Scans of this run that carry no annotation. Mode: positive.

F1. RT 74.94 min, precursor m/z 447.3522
> 20 %: 99.0933, 141.0593, 289.1823, 307.1840
5–20 %: 149.1004

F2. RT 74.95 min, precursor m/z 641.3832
> 20 %: 109.1022, 195.0378, 260.8212, 283.2653, 290.9058, 444.3548, 493.3501, 518.5161

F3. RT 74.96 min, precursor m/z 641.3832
> 20 %: 195.0369, 283.2970, 585.3455, 622.6649, 623.6094, 624.4128
5–20 %: 457.5126, 459.3547, 529.4661, 531.5887, 580.3950, 581.7706, 584.3030, 591.5698

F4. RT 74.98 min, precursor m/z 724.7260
> 20 %: 311.2621, 325.3622, 364.3135, 367.4135, 395.4573, 409.4815, 423.4448, 451.4730, 479.5809, 706.8147, 707.7419
5–20 %: 283.2563, 381.3901, 437.4435

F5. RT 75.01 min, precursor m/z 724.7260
> 20 %: 283.3402, 311.2942, 339.3603, 367.3375, 409.4674, 423.4913, 451.5501, 465.5673, 479.6588, 706.7020, 707.7109
5–20 %: 325.3482, 364.3354, 507.6652

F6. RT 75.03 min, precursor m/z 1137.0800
> 20 %: 834.9252, 835.8959, 862.9795, 863.9320
5–20 %: 834.0150, 862.0255, 890.8416, 891.9937, 1119.2968
≤ 5 %: 864.6194, 1064.4924, 1118.6039

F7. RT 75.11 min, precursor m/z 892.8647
> 20 %: 423.4874, 437.5206, 451.5265, 465.5500, 479.5505, 507.5099, 521.5863, 535.6050, 563.6451, 593.6595, 875.9287
5–20 %: 395.4271, 409.3992, 591.6599

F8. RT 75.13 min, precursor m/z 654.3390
> 20 %: 637.3577
5–20 %: 635.7275
≤ 5 %: 596.4135, 599.3853, 619.6499, 638.3860

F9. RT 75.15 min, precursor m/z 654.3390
> 20 %: 637.3831
≤ 5 %: 598.4542, 635.7446, 638.3345

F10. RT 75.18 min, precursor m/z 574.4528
> 20 %: 128.0752, 447.3577, 514.3419, 556.5963, 557.6190
5–20 %: 269.2584, 291.0309, 292.8409, 420.3618, 500.4026, 516.3281, 529.3845, 539.4637, 566.5258

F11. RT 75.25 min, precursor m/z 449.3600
> 20 %: 99.1095, 141.1095, 142.1718, 289.1951, 290.2009, 291.2496, 308.2726, 309.1967, 389.2019, 431.4997
5–20 %: 100.0933, 143.1758, 149.0909, 393.2994

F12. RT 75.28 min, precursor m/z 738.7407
> 20 %: 297.2191, 325.2562, 353.3421, 367.4117, 381.3352, 395.3973, 409.3788, 423.4647, 437.4615, 451.4651, 720.8408
5–20 %: 339.3763, 465.5153, 721.8356

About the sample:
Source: Mus musculus
Mass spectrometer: LTQ Orbitrap Velos
Preparation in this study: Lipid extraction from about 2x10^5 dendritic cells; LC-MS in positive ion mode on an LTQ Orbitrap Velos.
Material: dendritic cells
Treatment: untreated
Time: 0 h
Method: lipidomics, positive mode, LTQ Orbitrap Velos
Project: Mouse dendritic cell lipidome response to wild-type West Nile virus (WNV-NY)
